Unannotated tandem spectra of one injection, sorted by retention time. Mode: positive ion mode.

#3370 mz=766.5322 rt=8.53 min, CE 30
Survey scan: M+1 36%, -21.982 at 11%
masses = { 57.0706, 89.0604, 184.0725, 263.1798, 271.2205, 336.0666, 443.1532, 578.3524, 723.4542 };
heights = { 46, 59, 100, 48, 49, 40, 47, 46, 45 };

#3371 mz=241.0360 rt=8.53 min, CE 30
masses = { 59.0500, 69.0707, 83.9380, 98.9759, 101.9503, 102.1284, 114.9833, 116.9729, 116.9863, 118.9674, 119.0193, 123.1169, 134.9966, 135.9568, 139.9690, 140.0018, 153.9670, 157.9751, 158.0128, 158.9722, 160.0455, 175.9852, 176.0242, 176.9834, 177.0424, 177.9810, 178.9611, 207.1380 };
heights = { 3, 4, 5, 100, 4, 20, 11, 6, 44, 4, 7, 4, 12, 7, 5, 16, 8, 5, 23, 10, 13, 12, 5, 22, 5, 8, 9, 5 };

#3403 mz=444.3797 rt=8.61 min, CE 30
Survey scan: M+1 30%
masses = { 59.0613, 59.9871, 70.9501, 71.9140, 190.8185, 290.7404, 354.9961 };
heights = { 100, 7, 8, 8, 8, 10, 9 };

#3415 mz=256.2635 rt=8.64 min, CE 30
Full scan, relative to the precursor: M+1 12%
masses = { 57.0709, 58.0660, 76.0047, 80.9485, 92.0743, 92.0793, 98.9758, 104.9926, 115.9909, 116.9860, 157.9750, 158.0125, 171.9445, 175.9853, 176.0230, 176.9830, 193.9964, 194.9930, 256.2632 };
heights = { 14, 31, 13, 26, 26, 38, 100, 34, 14, 25, 18, 68, 28, 69, 71, 18, 36, 52, 62 };

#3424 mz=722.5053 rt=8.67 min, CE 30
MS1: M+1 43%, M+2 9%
masses = { 78.0734, 89.0602, 92.0752, 92.0804, 103.8983, 133.0861, 160.0287, 184.0728, 512.8350, 536.1845, 638.2051, 644.9135 };
heights = { 31, 70, 100, 36, 37, 42, 33, 87, 34, 37, 40, 37 };

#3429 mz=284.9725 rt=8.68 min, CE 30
masses = { 81.0705, 104.9926, 120.9664, 123.1165, 205.9167 };
heights = { 31, 70, 100, 32, 28 };

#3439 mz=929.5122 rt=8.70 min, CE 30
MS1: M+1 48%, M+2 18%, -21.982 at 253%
masses = { 286.9905, 305.0012, 336.9053, 386.3098, 408.6761, 420.9257, 929.5060 };
heights = { 100, 8, 8, 6, 7, 7, 15 };

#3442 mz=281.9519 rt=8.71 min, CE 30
masses = { 57.0708, 83.0863, 98.9758, 101.9502, 104.9926, 114.9835, 116.9864, 149.0240, 153.9667, 158.9726, 160.9872, 176.9831, 177.0179, 177.0432, 179.9923, 195.9893, 238.9801, 249.1844 };
heights = { 21, 16, 100, 15, 54, 11, 34, 50, 16, 16, 11, 19, 11, 18, 21, 17, 11, 24 };

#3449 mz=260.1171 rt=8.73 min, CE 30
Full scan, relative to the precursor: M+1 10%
masses = { 92.0756, 92.0802, 96.9225, 98.9758, 101.9501, 104.9928, 114.9568, 114.9827, 116.9861, 117.0226, 132.1384, 134.9967, 135.0333, 135.9564, 140.0017, 142.0349, 146.1537, 153.9669, 158.0124, 158.9725, 159.0071, 159.0330, 160.0461, 161.0407, 175.0649, 175.9855, 176.0229, 176.9830, 177.0179, 177.0430, 177.9804, 178.0562, 178.9601, 179.9924, 194.9933, 258.2794 };
heights = { 3, 3, 3, 100, 4, 5, 3, 7, 45, 5, 25, 13, 3, 4, 7, 5, 4, 5, 21, 15, 3, 4, 14, 3, 3, 8, 8, 31, 5, 10, 4, 3, 5, 4, 6, 4 };

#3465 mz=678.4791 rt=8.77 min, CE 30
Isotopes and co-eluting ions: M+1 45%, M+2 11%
masses = { 83.0632, 89.0602, 92.0783, 133.0860, 153.9043, 184.0734, 291.2332, 379.7879 };
heights = { 35, 100, 80, 97, 46, 88, 44, 44 };

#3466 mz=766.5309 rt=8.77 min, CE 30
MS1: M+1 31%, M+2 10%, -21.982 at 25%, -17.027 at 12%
masses = { 71.0862, 89.0601, 112.9741, 133.0860, 166.0314, 184.0738, 266.7929, 278.7002, 583.2460, 644.4459 };
heights = { 75, 69, 45, 92, 46, 100, 50, 47, 65, 54 };

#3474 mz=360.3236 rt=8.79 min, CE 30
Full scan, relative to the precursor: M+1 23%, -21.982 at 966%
masses = { 57.0707, 104.0108, 104.9922, 213.7985, 219.9684, 259.1746, 267.0822, 360.3230 };
heights = { 17, 14, 23, 18, 15, 15, 14, 100 };

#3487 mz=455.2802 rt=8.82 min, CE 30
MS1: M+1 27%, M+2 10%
masses = { 88.1124, 92.0763, 106.9301, 123.0701 };
heights = { 88, 94, 86, 100 };

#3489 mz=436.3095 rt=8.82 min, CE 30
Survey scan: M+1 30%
masses = { 92.0771, 126.8660, 133.0869, 162.8626, 376.2892, 394.2961 };
heights = { 94, 72, 80, 82, 100, 93 };

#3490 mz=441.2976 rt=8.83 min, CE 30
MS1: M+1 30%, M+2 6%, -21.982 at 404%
masses = { 59.0612, 62.9823, 137.9851, 159.8789, 343.9568, 441.2926 };
heights = { 65, 47, 49, 53, 50, 100 };

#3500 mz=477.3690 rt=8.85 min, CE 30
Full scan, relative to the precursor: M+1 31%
masses = { 59.0613, 59.6797, 74.1304, 74.5850, 92.0788, 96.2775, 188.2795, 213.4073, 355.6090 };
heights = { 100, 9, 8, 7, 23, 7, 10, 9, 11 };

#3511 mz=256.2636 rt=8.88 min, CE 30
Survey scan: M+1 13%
masses = { 58.0660, 68.9528, 80.9487, 90.9769, 92.0759, 97.9912, 98.9759, 104.9927, 111.9122, 116.9729, 116.9861, 157.9742, 158.0124, 171.9445, 175.9853, 176.0230, 176.9823, 193.9959, 194.9932, 256.2628 };
heights = { 47, 14, 29, 17, 30, 18, 100, 59, 18, 22, 33, 27, 66, 41, 99, 78, 39, 21, 51, 40 };

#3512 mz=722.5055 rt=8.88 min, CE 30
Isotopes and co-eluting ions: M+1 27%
masses = { 71.0864, 89.0601, 133.0860, 184.0729, 267.1987, 314.7260, 381.8619 };
heights = { 43, 84, 68, 100, 50, 42, 43 };

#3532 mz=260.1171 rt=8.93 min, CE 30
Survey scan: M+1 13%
masses = { 80.9485, 96.9224, 98.9194, 98.9758, 101.9502, 104.9928, 114.9829, 115.9543, 116.9862, 117.0224, 132.1384, 134.9965, 135.0331, 135.9571, 140.0020, 142.0357, 146.1537, 153.9669, 157.9749, 158.0124, 158.9722, 159.0069, 159.0332, 160.0454, 160.9880, 161.0418, 175.9854, 176.0231, 176.9830, 177.0182, 177.0434, 177.9809, 178.0560, 179.9929, 194.9927, 195.9900 };
heights = { 3, 5, 3, 100, 4, 5, 7, 3, 50, 6, 29, 12, 3, 5, 9, 3, 4, 4, 4, 17, 15, 4, 4, 16, 3, 3, 8, 12, 31, 8, 9, 3, 4, 3, 5, 4 };

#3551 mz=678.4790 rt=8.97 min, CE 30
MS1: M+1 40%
masses = { 85.9460, 89.0602, 92.0757, 133.0863, 141.8618, 184.0735, 247.2065, 291.2303, 430.2771 };
heights = { 41, 99, 94, 91, 47, 100, 48, 43, 45 };

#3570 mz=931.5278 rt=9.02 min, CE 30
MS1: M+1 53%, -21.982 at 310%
masses = { 91.0546, 268.9787, 286.9901, 287.9940, 288.9951, 305.0003, 465.2332, 485.2037, 653.5486, 654.5487, 931.5264 };
heights = { 2, 3, 100, 9, 2, 5, 3, 4, 4, 3, 13 };

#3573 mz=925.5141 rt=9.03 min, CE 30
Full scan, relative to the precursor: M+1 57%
masses = { 92.0753, 92.0803, 95.0862, 118.0122, 298.9881, 341.3040, 343.1944, 498.1993 };
heights = { 52, 62, 28, 35, 63, 58, 100, 38 };

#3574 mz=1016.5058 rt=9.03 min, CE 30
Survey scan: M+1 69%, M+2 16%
masses = { 88.9840, 92.0785, 93.0639, 109.9421, 115.9539, 250.1908, 286.9904, 355.8353, 416.0600, 931.5197, 932.5216 };
heights = { 5, 22, 5, 5, 6, 7, 100, 6, 7, 24, 12 };

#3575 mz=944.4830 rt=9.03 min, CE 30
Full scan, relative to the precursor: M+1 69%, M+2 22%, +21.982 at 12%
masses = { 96.9734, 190.0035, 264.7584, 342.3091, 362.1642, 455.0889, 711.7124 };
heights = { 64, 63, 57, 62, 100, 67, 61 };

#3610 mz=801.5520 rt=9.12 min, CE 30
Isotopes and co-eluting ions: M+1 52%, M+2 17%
masses = { 92.0782, 92.8677, 112.8962, 184.0735, 219.1740, 220.1783, 375.7855, 637.9945 };
heights = { 18, 7, 10, 57, 100, 18, 8, 8 };

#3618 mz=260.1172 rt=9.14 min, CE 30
masses = { 92.0759, 96.9224, 98.9193, 98.9758, 101.9504, 104.9928, 114.9831, 116.9863, 117.0224, 119.0186, 132.1383, 133.9644, 134.9965, 135.0327, 135.9564, 140.0015, 153.9670, 158.0128, 158.9728, 159.0079, 159.0318, 160.0460, 161.0405, 175.0640, 175.9853, 176.0233, 176.9828, 177.0179, 177.0432, 177.9799, 178.9594, 179.9584, 179.9927, 194.9924, 195.9901, 258.2766 };
heights = { 5, 5, 5, 100, 7, 4, 5, 45, 6, 3, 26, 4, 12, 6, 5, 9, 6, 16, 20, 5, 4, 15, 4, 3, 10, 10, 29, 7, 12, 4, 7, 3, 5, 5, 4, 3 };

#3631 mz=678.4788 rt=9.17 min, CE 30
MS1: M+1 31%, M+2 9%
masses = { 76.9990, 85.1018, 89.0603, 92.0736, 92.0790, 96.9531, 184.0734, 220.7866, 236.2739, 373.3655, 576.1338 };
heights = { 25, 32, 80, 53, 76, 28, 100, 31, 33, 30, 28 };

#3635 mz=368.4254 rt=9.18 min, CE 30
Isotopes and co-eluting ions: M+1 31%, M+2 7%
masses = { 71.0864, 92.0766, 97.9568, 101.0604, 104.9928, 107.9672, 111.0444, 120.9666, 129.0549, 181.1576, 244.1034, 368.4252 };
heights = { 20, 33, 12, 20, 30, 19, 30, 20, 38, 15, 13, 100 };

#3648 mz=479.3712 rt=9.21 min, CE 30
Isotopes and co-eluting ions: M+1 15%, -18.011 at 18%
masses = { 58.0599, 59.0612, 136.9400, 180.9649, 271.7666, 289.7125 };
heights = { 13, 41, 100, 18, 19, 16 };

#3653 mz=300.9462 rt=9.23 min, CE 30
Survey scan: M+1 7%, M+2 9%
masses = { 51.0742, 80.9485, 102.0918, 136.9404, 166.9627, 222.9193, 240.2321, 271.7249, 272.1024 };
heights = { 13, 27, 26, 100, 22, 23, 77, 18, 20 };

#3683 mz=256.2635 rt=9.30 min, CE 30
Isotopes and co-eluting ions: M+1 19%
masses = { 51.9487, 58.0661, 69.0709, 71.0862, 92.0760, 98.9759, 104.9926, 105.9477, 116.9725, 116.9865, 140.9692, 149.1325, 154.9300, 155.9323, 157.9745, 158.0121, 170.9481, 171.9444, 172.9443, 173.9417, 175.9858, 176.0225, 176.9834, 177.0294, 193.9948, 194.9924, 256.2631 };
heights = { 14, 18, 17, 17, 36, 100, 80, 21, 29, 29, 17, 17, 16, 21, 42, 85, 23, 58, 20, 34, 88, 98, 38, 18, 17, 60, 69 };

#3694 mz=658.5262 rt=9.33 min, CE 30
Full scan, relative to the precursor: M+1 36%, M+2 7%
masses = { 57.0707, 92.0758, 92.0808, 95.9327, 97.1019, 176.9733, 317.0372, 495.4410 };
heights = { 50, 100, 62, 54, 59, 47, 54, 89 };

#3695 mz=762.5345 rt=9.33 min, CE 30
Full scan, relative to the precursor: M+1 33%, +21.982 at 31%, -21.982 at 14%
masses = { 73.0036, 86.0971, 87.9958, 92.0783, 95.0857, 106.9491, 109.1015, 113.8756, 125.0004, 174.1079, 184.0732, 185.0769, 577.5146 };
heights = { 3, 10, 3, 6, 4, 3, 3, 3, 5, 3, 100, 8, 5 };

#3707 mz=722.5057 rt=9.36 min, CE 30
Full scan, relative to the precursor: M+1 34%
masses = { 61.0330, 133.0855, 184.0735, 227.1285, 228.1216, 247.1987, 331.9095 };
heights = { 12, 18, 100, 14, 13, 15, 13 };

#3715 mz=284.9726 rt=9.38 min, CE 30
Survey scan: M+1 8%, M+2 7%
masses = { 81.0710, 92.0761, 101.9502, 104.9927, 115.0857, 120.9665, 136.9407, 249.1837, 251.1993 };
heights = { 36, 47, 41, 77, 35, 100, 33, 53, 39 };

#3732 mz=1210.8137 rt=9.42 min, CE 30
masses = { 203.1071, 217.1583, 219.1751, 259.1692, 260.1728, 293.9440, 415.1732, 457.7101, 527.2956, 622.8751, 944.9948 };
heights = { 14, 3, 4, 100, 18, 2, 4, 2, 2, 2, 2 };

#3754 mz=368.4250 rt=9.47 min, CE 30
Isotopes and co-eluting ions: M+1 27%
masses = { 53.0597, 57.0710, 59.0611, 71.0861, 85.1020, 92.0648, 92.0774, 97.0268, 101.0601, 102.1278, 107.8591, 109.1017, 111.0447, 129.0552, 204.9525, 368.4241 };
heights = { 8, 11, 11, 18, 9, 9, 16, 11, 13, 13, 10, 12, 18, 24, 11, 100 };

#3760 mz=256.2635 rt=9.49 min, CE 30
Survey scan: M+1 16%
masses = { 58.0659, 67.9610, 76.8815, 80.9488, 92.0747, 92.0795, 98.9759, 104.9928, 116.9862, 117.0222, 153.9341, 155.9316, 158.0124, 171.9448, 175.9853, 176.0231, 176.9823, 194.9933, 256.2628 };
heights = { 31, 12, 13, 15, 14, 27, 100, 43, 46, 17, 30, 16, 61, 46, 91, 91, 29, 36, 53 };

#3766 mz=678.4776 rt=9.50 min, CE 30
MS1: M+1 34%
masses = { 89.0604, 92.0785, 184.0739, 456.1292, 473.4878, 600.0226 };
heights = { 100, 72, 62, 41, 51, 46 };

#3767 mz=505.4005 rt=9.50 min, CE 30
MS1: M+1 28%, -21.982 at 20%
masses = { 59.0613, 63.9811, 92.0776, 116.0521 };
heights = { 100, 13, 55, 19 };

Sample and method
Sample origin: Homo sapiens
Instrument: Thermo Q Exactive Orbitrap
Strain: mobilized peripheral blood CD34+ cells
Material: cultured cells
Sample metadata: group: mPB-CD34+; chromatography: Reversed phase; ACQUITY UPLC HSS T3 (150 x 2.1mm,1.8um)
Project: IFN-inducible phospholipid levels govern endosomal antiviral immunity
